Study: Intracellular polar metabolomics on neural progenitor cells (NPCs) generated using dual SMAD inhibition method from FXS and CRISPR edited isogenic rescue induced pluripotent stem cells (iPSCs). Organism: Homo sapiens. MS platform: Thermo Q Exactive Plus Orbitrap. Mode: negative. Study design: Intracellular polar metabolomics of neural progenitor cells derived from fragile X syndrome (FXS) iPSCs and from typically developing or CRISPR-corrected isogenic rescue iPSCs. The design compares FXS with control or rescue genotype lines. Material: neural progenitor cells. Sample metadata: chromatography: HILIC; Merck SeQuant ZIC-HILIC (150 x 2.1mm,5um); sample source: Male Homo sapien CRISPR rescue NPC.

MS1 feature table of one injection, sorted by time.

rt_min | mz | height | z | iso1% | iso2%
2.24 | 96.044 | 1.0e5 | - | - | -
2.24 | 93.044 | 9.9e4 | - | - | -
2.24 | 155.045 | 9.6e4 | - | - | -
2.24 | 218.104 | 9.5e4 | - | - | -
2.24 | 115.029 | 9.4e4 | - | - | -
2.24 | 125.071 | 8.9e4 | - | - | -
2.24 | 187.081 | 8.4e4 | - | - | -
2.24 | 219.088 | 8.2e4 | - | - | -
2.24 | 144.019 | 8.2e4 | - | - | -
2.24 | 135.038 | 8.1e4 | - | - | -
2.27 | 242.176 | 5.4e5 | 1 | 14 | -
2.29 | 166.017 | 1.3e5 | - | - | -
2.29 | 154.983 | 1.3e5 | - | - | -
2.29 | 744.554 | 7.7e4 | - | - | -
2.29 | 188.038 | 6.7e4 | - | - | -
2.31 | 122.975 | 1.2e5 | - | - | -
2.31 | 135.011 | 1.2e5 | - | - | -
2.31 | 95.060 | 1.2e5 | - | - | -
2.31 | 203.001 | 1.1e5 | - | - | -
2.31 | 172.051 | 1.1e5 | - | - | -
2.31 | 229.108 | 9.3e4 | - | - | -
2.31 | 111.044 | 7.6e4 | - | - | -
2.31 | 847.590 | 6.9e4 | - | - | -
2.34 | 152.001 | 1.2e5 | - | - | -
2.34 | 415.140 | 1.2e5 | 1 | 30 | -
2.34 | 127.075 | 1.1e5 | - | - | -
2.34 | 185.111 | 1.1e5 | - | - | -
2.34 | 163.075 | 1.0e5 | - | - | -
2.34 | 150.041 | 1.0e5 | - | - | -
2.34 | 139.006 | 9.2e4 | - | - | -
2.34 | 78.958 | 8.1e4 | - | - | -
2.36 | 116.927 | 3.5e5 | - | - | -
2.36 | 720.898 | 2.2e5 | 2 | 96 | -
2.36 | 121.028 | 1.8e5 | - | - | -
2.36 | 207.012 | 1.5e5 | - | - | -
2.36 | 208.934 | 1.1e5 | - | - | -
2.36 | 145.086 | 1.1e5 | - | - | -
2.36 | 110.974 | 9.5e4 | - | - | -
2.36 | 185.117 | 8.8e4 | - | - | -
2.36 | 301.121 | 7.8e4 | 1 | 16 | -
2.36 | 185.154 | 7.2e4 | - | - | -
2.36 | 241.108 | 6.8e4 | - | - | -
2.36 | 231.088 | 6.5e4 | - | - | -
2.37 | 367.155 | 7.9e4 | - | - | -
2.37 | 447.130 | 6.8e4 | 1 | 19 | -
2.39 | 171.102 | 2.3e5 | - | - | -
2.39 | 170.996 | 1.8e5 | - | - | -
2.39 | 285.126 | 1.2e5 | 1 | 18 | -
2.39 | 139.003 | 8.7e4 | - | - | -
2.41 | 149.060 | 1.6e5 | - | - | -
2.41 | 154.086 | 1.0e5 | - | - | -
2.41 | 237.077 | 8.1e4 | - | - | -
2.41 | 556.234 | 4.0e5 | 1 | 29 | -
2.43 | 187.097 | 1.1e5 | - | - | -
2.43 | 240.100 | 8.0e4 | - | - | -
2.44 | 524.207 | 1.3e5 | 1 | 24 | -
2.46 | 162.066 | 6.7e5 | - | - | -
2.46 | 146.071 | 6.5e5 | - | - | -
2.46 | 110.035 | 6.3e5 | - | - | -
2.46 | 173.082 | 6.3e5 | - | - | -
2.46 | 144.056 | 6.2e5 | - | - | -
2.46 | 125.034 | 5.3e5 | - | - | -
2.46 | 177.077 | 5.2e5 | - | - | -
2.46 | 202.073 | 4.9e5 | - | - | -
2.46 | 210.078 | 4.2e5 | - | - | -
2.46 | 160.062 | 4.0e5 | - | - | -
2.46 | 185.082 | 4.0e5 | - | - | -
2.46 | 212.094 | 4.0e5 | - | - | -
2.46 | 135.055 | 3.8e5 | - | - | -
2.46 | 184.062 | 3.7e5 | - | - | -
2.46 | 164.045 | 3.5e5 | - | - | -
2.46 | 108.055 | 3.5e5 | - | - | -
2.46 | 183.067 | 3.4e5 | - | - | -
2.46 | 201.077 | 3.3e5 | - | - | -
2.46 | 203.093 | 3.2e5 | - | - | -
2.46 | 196.062 | 3.0e5 | - | - | -
2.46 | 162.078 | 3.0e5 | - | - | -
2.46 | 135.066 | 3.0e5 | - | - | -
2.46 | 228.089 | 2.9e5 | - | - | -
2.46 | 191.093 | 2.7e5 | - | - | -
2.46 | 164.082 | 2.5e5 | - | - | -
2.46 | 174.066 | 2.4e5 | - | - | -
2.46 | 188.057 | 2.4e5 | - | - | -
2.46 | 169.051 | 2.4e5 | - | - | -
2.46 | 204.088 | 2.4e5 | - | - | -
2.46 | 200.057 | 2.3e5 | - | - | -
2.46 | 199.073 | 2.3e5 | - | - | -
2.46 | 122.071 | 2.3e5 | - | - | -
2.46 | 140.045 | 2.3e5 | - | - | -
2.46 | 148.062 | 2.2e5 | - | - | -
2.46 | 139.050 | 2.1e5 | - | - | -
2.46 | 230.104 | 2.1e5 | - | - | -
2.46 | 107.037 | 2.1e5 | - | - | -
2.46 | 176.082 | 2.1e5 | - | - | -
2.46 | 180.077 | 2.0e5 | - | - | -
2.46 | 135.019 | 2.0e5 | - | - | -
2.46 | 205.072 | 2.0e5 | - | - | -
2.46 | 227.104 | 1.9e5 | - | - | -
2.46 | 188.093 | 1.8e5 | - | - | -
2.46 | 137.046 | 1.8e5 | - | - | -
2.46 | 147.055 | 1.8e5 | - | - | -
2.46 | 147.030 | 1.8e5 | - | - | -
2.46 | 176.046 | 1.7e5 | - | - | -
2.46 | 155.035 | 1.7e5 | - | - | -
2.46 | 178.061 | 1.7e5 | - | - | -
2.46 | 201.089 | 1.7e5 | - | - | -
2.46 | 151.061 | 1.7e5 | - | - | -
2.46 | 182.046 | 1.6e5 | - | - | -
2.46 | 162.041 | 1.6e5 | - | - | -
2.46 | 215.093 | 1.5e5 | - | - | -
2.46 | 167.057 | 1.5e5 | - | - | -
2.46 | 197.082 | 1.4e5 | - | - | -
2.46 | 192.077 | 1.3e5 | - | - | -
2.46 | 203.057 | 1.3e5 | - | - | -
2.46 | 264.100 | 1.2e5 | - | - | -
2.46 | 226.109 | 1.2e5 | - | - | -
2.46 | 149.035 | 1.2e5 | - | - | -
2.46 | 137.071 | 1.2e5 | - | - | -
2.46 | 246.099 | 1.2e5 | - | - | -
2.46 | 143.070 | 1.2e5 | - | - | -
2.46 | 212.057 | 1.2e5 | - | - | -
2.46 | 207.088 | 1.1e5 | - | - | -
2.46 | 118.893 | 1.1e5 | - | - | -
2.46 | 234.099 | 9.9e4 | - | - | -
2.46 | 178.072 | 9.9e4 | - | - | -
2.46 | 219.088 | 9.6e4 | - | - | -
2.46 | 149.071 | 8.9e4 | - | - | -
2.46 | 229.072 | 8.4e4 | - | - | -
2.46 | 139.039 | 8.3e4 | - | - | -
2.46 | 97.180 | 8.0e4 | - | - | -
2.46 | 221.104 | 7.7e4 | - | - | -
2.46 | 244.120 | 7.3e4 | - | - | -
2.46 | 233.103 | 7.0e4 | - | - | -
2.46 | 285.110 | 6.6e4 | - | - | -
2.46 | 225.089 | 4.1e5 | - | - | -
2.48 | 141.018 | 6.9e5 | - | - | -
2.48 | 172.062 | 6.5e5 | - | - | -
2.48 | 213.089 | 5.5e5 | - | - | -
2.48 | 160.051 | 5.4e5 | - | - | -
2.48 | 146.035 | 5.0e5 | - | - | -
2.48 | 119.024 | 4.2e5 | - | - | -
2.48 | 133.040 | 4.1e5 | - | - | -
2.48 | 156.056 | 4.0e5 | - | - | -
2.48 | 200.093 | 3.7e5 | - | - | -
2.48 | 119.060 | 3.6e5 | - | - | -
2.48 | 118.898 | 3.5e5 | - | - | -
2.48 | 89.013 | 3.5e5 | - | - | -
2.48 | 214.073 | 3.4e5 | - | - | -
2.48 | 158.046 | 3.2e5 | - | - | -
2.48 | 158.071 | 3.1e5 | - | - | -
2.48 | 324.798 | 2.7e5 | - | - | -
2.48 | 211.073 | 2.7e5 | - | - | -
2.48 | 326.795 | 2.6e5 | - | - | -
2.48 | 239.105 | 2.4e5 | 1 | 5 | -
2.48 | 142.040 | 2.4e5 | - | - | -
2.48 | 243.100 | 2.4e5 | - | - | -
2.48 | 170.046 | 1.7e5 | - | - | -
2.48 | 118.861 | 1.7e5 | - | - | -
2.48 | 185.046 | 1.7e5 | - | - | -
2.48 | 172.051 | 1.6e5 | - | - | -
2.48 | 115.029 | 1.6e5 | - | - | -
2.48 | 251.105 | 1.4e5 | 1 | 6 | -
2.48 | 283.119 | 1.4e5 | - | - | -
2.48 | 218.104 | 1.2e5 | - | - | -
2.48 | 227.068 | 1.1e5 | - | - | -
2.48 | 153.041 | 1.1e5 | - | - | -
2.48 | 222.078 | 9.9e4 | 1 | 10 | -
2.48 | 119.043 | 9.6e4 | - | - | -
2.48 | 107.060 | 8.7e4 | - | - | -
2.48 | 138.055 | 8.3e4 | - | - | -
2.48 | 281.115 | 7.4e4 | - | - | -
2.48 | 256.120 | 7.3e4 | - | - | -
2.48 | 265.084 | 7.0e4 | - | - | -
2.48 | 299.114 | 6.7e4 | - | - | -
2.48 | 245.115 | 6.7e4 | - | - | -
2.50 | 226.891 | 5.3e5 | - | - | -
2.50 | 92.927 | 2.1e5 | - | - | -
2.50 | 336.859 | 1.8e5 | - | - | -
2.50 | 94.924 | 1.7e5 | - | - | -
2.50 | 322.801 | 1.6e5 | - | - | -
2.50 | 334.862 | 1.3e5 | - | - | -
2.50 | 328.792 | 1.3e5 | - | - | -
2.50 | 146.024 | 1.2e5 | - | - | -
2.50 | 228.888 | 8.3e4 | - | - | -
2.53 | 172.990 | 2.2e5 | - | - | -
2.53 | 118.944 | 1.8e5 | - | - | -
2.53 | 118.862 | 1.4e5 | - | - | -
2.53 | 168.040 | 1.3e5 | - | - | -
2.53 | 96.968 | 1.2e5 | - | - | -
2.53 | 118.008 | 8.1e4 | - | - | -
2.53 | 172.969 | 7.6e4 | - | - | -
2.55 | 162.900 | 1.7e5 | - | - | -
2.55 | 120.896 | 1.3e5 | - | - | -
2.55 | 127.075 | 6.5e4 | - | - | -
2.58 | 118.908 | 2.9e5 | - | - | -
2.58 | 116.911 | 2.9e5 | - | - | -
2.58 | 130.050 | 1.2e5 | - | - | -
2.58 | 96.044 | 1.1e5 | - | - | -
2.58 | 116.918 | 8.6e4 | - | - | -
2.58 | 152.034 | 7.7e4 | - | - | -
2.58 | 118.915 | 7.5e4 | - | - | -
2.60 | 149.000 | 2.0e5 | - | - | -
2.60 | 78.917 | 1.3e5 | - | - | -
2.60 | 90.970 | 9.0e4 | - | - | -
2.60 | 92.974 | 8.0e4 | - | - | -
2.62 | 171.011 | 6.1e5 | - | - | -
2.62 | 134.006 | 1.7e5 | - | - | -
2.62 | 118.899 | 1.6e5 | - | - | -
2.62 | 80.915 | 1.1e5 | - | - | -
2.62 | 163.039 | 8.6e4 | - | - | -
2.65 | 142.947 | 2.0e5 | - | - | -
2.65 | 170.046 | 1.4e5 | - | - | -
2.65 | 158.054 | 1.2e5 | - | - | -
2.65 | 100.998 | 1.1e5 | - | - | -
2.65 | 95.060 | 1.1e5 | - | - | -
2.65 | 136.014 | 8.9e4 | - | - | -
2.65 | 220.083 | 8.8e4 | - | - | -
2.65 | 166.050 | 8.7e4 | - | - | -
2.65 | 231.100 | 8.1e4 | - | - | -
2.65 | 121.003 | 7.5e4 | - | - | -
2.65 | 273.111 | 6.6e4 | - | - | -
2.67 | 76.003 | 3.4e5 | - | - | -
2.67 | 140.950 | 3.0e5 | - | - | -
2.67 | 104.974 | 9.0e4 | - | - | -
2.69 | 146.054 | 2.4e5 | - | - | -
2.69 | 180.077 | 1.1e5 | - | - | -
2.69 | 126.055 | 1.0e5 | - | - | -
2.69 | 174.041 | 1.0e5 | - | - | -
2.69 | 146.045 | 9.2e4 | - | - | -
2.69 | 93.000 | 8.3e4 | - | - | -
2.69 | 181.071 | 8.2e4 | - | - | -
2.69 | 92.020 | 7.4e4 | - | - | -
2.72 | 169.097 | 3.7e5 | - | - | -
2.72 | 135.038 | 9.1e4 | - | - | -
2.72 | 792.540 | 6.9e4 | - | - | -
2.72 | 149.071 | 6.7e4 | - | - | -
2.74 | 74.989 | 1.9e5 | - | - | -
2.74 | 139.039 | 9.3e4 | - | - | -
2.74 | 94.976 | 7.6e4 | - | - | -
2.77 | 212.057 | 7.4e4 | - | - | -
2.79 | 103.002 | 7.6e4 | - | - | -
2.81 | 162.959 | 6.8e4 | - | - | -
2.81 | 153.055 | 6.6e4 | - | - | -
2.84 | 326.188 | 2.2e5 | - | - | -
2.84 | 195.905 | 1.6e5 | - | - | -
2.84 | 90.026 | 8.6e4 | - | - | -
2.84 | 136.039 | 8.2e4 | - | - | -
2.84 | 236.105 | 7.3e4 | - | - | -
2.84 | 192.077 | 6.5e4 | - | - | -
2.86 | 101.059 | 4.7e5 | - | - | -
2.86 | 204.124 | 1.3e5 | - | - | -
2.91 | 100.945 | 2.5e5 | - | - | -
2.91 | 105.018 | 1.1e5 | - | - | -
2.91 | 139.003 | 1.0e5 | - | - | -
2.91 | 100.984 | 1.0e5 | - | - | -
2.91 | 136.990 | 9.6e4 | - | - | -
2.91 | 167.034 | 6.5e4 | - | - | -
2.93 | 139.006 | 2.0e5 | - | - | -
2.93 | 132.048 | 1.1e5 | - | - | -
2.93 | 103.998 | 8.7e4 | - | - | -
2.93 | 164.034 | 7.9e4 | - | - | -
2.93 | 111.044 | 7.6e4 | - | - | -
2.93 | 165.018 | 6.6e4 | - | - | -
2.94 | 297.153 | 4.3e5 | - | - | -
2.96 | 339.200 | 4.0e5 | - | - | -
2.96 | 209.045 | 1.6e5 | - | - | -
2.96 | 272.883 | 1.1e5 | - | - | -
2.96 | 108.032 | 8.8e4 | - | - | -
2.96 | 170.081 | 7.4e4 | - | - | -
2.96 | 156.066 | 7.2e4 | - | - | -
2.96 | 149.071 | 6.7e4 | - | - | -
2.98 | 143.070 | 1.2e5 | - | - | -
2.98 | 136.998 | 1.1e5 | - | - | -
2.98 | 133.991 | 9.8e4 | - | - | -
2.98 | 187.081 | 7.9e4 | - | - | -
2.98 | 132.867 | 6.8e4 | - | - | -
2.98 | 144.019 | 6.5e4 | - | - | -
3.01 | 162.030 | 1.5e5 | - | - | -
3.01 | 147.030 | 1.4e5 | - | - | -
3.01 | 217.072 | 1.1e5 | - | - | -
3.01 | 137.046 | 1.0e5 | - | - | -
3.01 | 117.045 | 9.7e4 | - | - | -
3.01 | 115.029 | 9.1e4 | - | - | -
3.01 | 95.060 | 8.6e4 | - | - | -
3.01 | 123.066 | 8.5e4 | - | - | -
3.01 | 149.054 | 8.3e4 | - | - | -
3.01 | 122.054 | 8.0e4 | - | - | -
3.01 | 153.066 | 7.7e4 | - | - | -
3.01 | 93.044 | 7.5e4 | - | - | -
3.01 | 119.043 | 6.6e4 | - | - | -
3.03 | 94.003 | 3.5e5 | - | - | -
3.03 | 136.014 | 1.3e5 | - | - | -
3.03 | 218.068 | 1.3e5 | - | - | -
3.03 | 100.003 | 1.2e5 | - | - | -
3.03 | 84.019 | 1.2e5 | - | - | -
3.03 | 138.055 | 7.9e4 | - | - | -
3.03 | 125.071 | 6.9e4 | - | - | -
3.08 | 312.172 | 2.0e5 | 1 | 17 | -
3.08 | 97.065 | 1.2e5 | - | - | -
3.08 | 313.165 | 7.3e4 | - | - | -
3.10 | 135.011 | 5.8e5 | - | - | -
3.10 | 136.050 | 5.7e5 | - | - | -
3.10 | 265.148 | 2.9e5 | - | - | -
3.10 | 157.013 | 7.3e4 | - | - | -
3.13 | 79.956 | 1.7e5 | - | - | -
3.13 | 168.049 | 9.1e4 | - | - | -
3.15 | 107.037 | 1.8e5 | - | - | -
3.15 | 122.032 | 1.1e5 | - | - | -
3.15 | 117.927 | 1.1e5 | - | - | -
3.15 | 155.045 | 7.2e4 | - | - | -
3.17 | 108.019 | 5.6e5 | - | - | -
3.17 | 95.024 | 4.4e5 | - | - | -
3.17 | 191.057 | 3.0e5 | - | - | -
3.17 | 120.019 | 2.5e5 | - | - | -
3.17 | 147.030 | 2.1e5 | - | - | -
3.17 | 199.073 | 1.9e5 | - | - | -
3.17 | 169.051 | 1.8e5 | - | - | -
3.17 | 100.998 | 1.7e5 | - | - | -
3.17 | 212.057 | 1.6e5 | - | - | -
3.17 | 176.082 | 1.6e5 | - | - | -
3.17 | 115.050 | 1.5e5 | - | - | -
3.17 | 97.003 | 1.5e5 | - | - | -
3.17 | 182.046 | 1.4e5 | - | - | -
3.17 | 104.024 | 1.4e5 | - | - | -
3.17 | 149.054 | 1.4e5 | - | - | -
3.17 | 215.093 | 1.3e5 | - | - | -
3.17 | 172.070 | 1.3e5 | - | - | -
3.17 | 172.051 | 1.3e5 | - | - | -
3.17 | 201.089 | 1.2e5 | - | - | -
3.17 | 178.072 | 1.2e5 | - | - | -
3.17 | 158.054 | 1.2e5 | - | - | -
3.17 | 126.018 | 1.2e5 | - | - | -
3.17 | 197.082 | 1.2e5 | - | - | -
3.17 | 123.030 | 1.1e5 | - | - | -
3.17 | 206.068 | 1.0e5 | - | - | -
3.17 | 218.104 | 1.0e5 | - | - | -
3.17 | 187.081 | 1.0e5 | - | - | -
3.17 | 195.067 | 1.0e5 | - | - | -
3.17 | 187.073 | 9.6e4 | - | - | -
3.17 | 180.077 | 9.5e4 | - | - | -
3.17 | 122.054 | 9.5e4 | - | - | -
3.17 | 174.041 | 9.5e4 | - | - | -
3.17 | 149.082 | 8.7e4 | - | - | -
3.17 | 93.044 | 8.7e4 | - | - | -
3.17 | 154.061 | 7.9e4 | - | - | -
3.17 | 175.025 | 7.8e4 | - | - | -
3.17 | 128.925 | 7.5e4 | - | - | -
3.17 | 160.070 | 7.0e4 | - | - | -
3.17 | 241.120 | 6.8e4 | - | - | -
3.20 | 76.003 | 3.7e5 | - | - | -
3.20 | 98.035 | 1.6e5 | - | - | -
3.20 | 141.066 | 1.1e5 | - | - | -
3.20 | 114.935 | 7.1e4 | - | - | -
3.22 | 131.932 | 9.3e4 | - | - | -
3.22 | 90.026 | 8.3e4 | - | - | -
3.22 | 90.970 | 6.6e4 | - | - | -
3.25 | 126.940 | 2.2e5 | - | - | -
3.25 | 83.948 | 1.8e5 | - | - | -
3.25 | 238.128 | 1.4e5 | - | - | -
3.27 | 120.065 | 4.9e5 | - | - | -
3.27 | 152.985 | 7.4e4 | - | - | -
3.29 | 170.081 | 9.9e4 | - | - | -
3.29 | 164.034 | 7.8e4 | - | - | -
3.29 | 114.935 | 7.5e4 | - | - | -
3.29 | 78.958 | 7.1e4 | - | - | -
3.32 | 72.992 | 1.3e5 | - | - | -
3.32 | 137.023 | 1.1e5 | - | - | -
3.32 | 168.049 | 9.9e4 | - | - | -
3.32 | 94.976 | 7.5e4 | - | - | -
3.32 | 140.071 | 7.2e4 | - | - | -
3.34 | 176.038 | 1.9e5 | - | - | -
3.34 | 154.086 | 9.7e4 | - | - | -
3.34 | 137.046 | 9.0e4 | - | - | -
3.34 | 153.066 | 7.9e4 | - | - | -
3.34 | 121.059 | 7.3e4 | - | - | -
3.37 | 238.108 | 2.0e5 | - | - | -
3.37 | 124.990 | 1.4e5 | - | - | -
3.37 | 298.156 | 1.0e5 | - | - | -
3.37 | 149.993 | 6.6e4 | - | - | -
3.39 | 135.049 | 4.5e5 | - | - | -
3.39 | 147.030 | 1.8e5 | - | - | -
3.39 | 115.029 | 1.2e5 | - | - | -
3.39 | 158.054 | 1.1e5 | - | - | -
3.39 | 84.027 | 1.1e5 | - | - | -
3.39 | 108.032 | 1.1e5 | - | - | -
3.39 | 95.060 | 9.8e4 | - | - | -
3.39 | 201.089 | 9.5e4 | - | - | -
3.39 | 122.054 | 9.1e4 | - | - | -
3.39 | 178.072 | 8.9e4 | - | - | -
3.39 | 84.019 | 7.9e4 | - | - | -
3.39 | 123.066 | 7.7e4 | - | - | -
3.39 | 154.061 | 7.6e4 | - | - | -
3.39 | 167.045 | 7.3e4 | - | - | -
3.39 | 186.041 | 7.1e4 | - | - | -
3.39 | 94.982 | 7.0e4 | - | - | -
3.39 | 207.088 | 6.8e4 | - | - | -
3.41 | 129.055 | 3.4e5 | - | - | -
3.41 | 134.972 | 8.7e4 | - | - | -
3.41 | 212.057 | 8.5e4 | - | - | -
3.44 | 183.066 | 6.6e5 | - | - | -
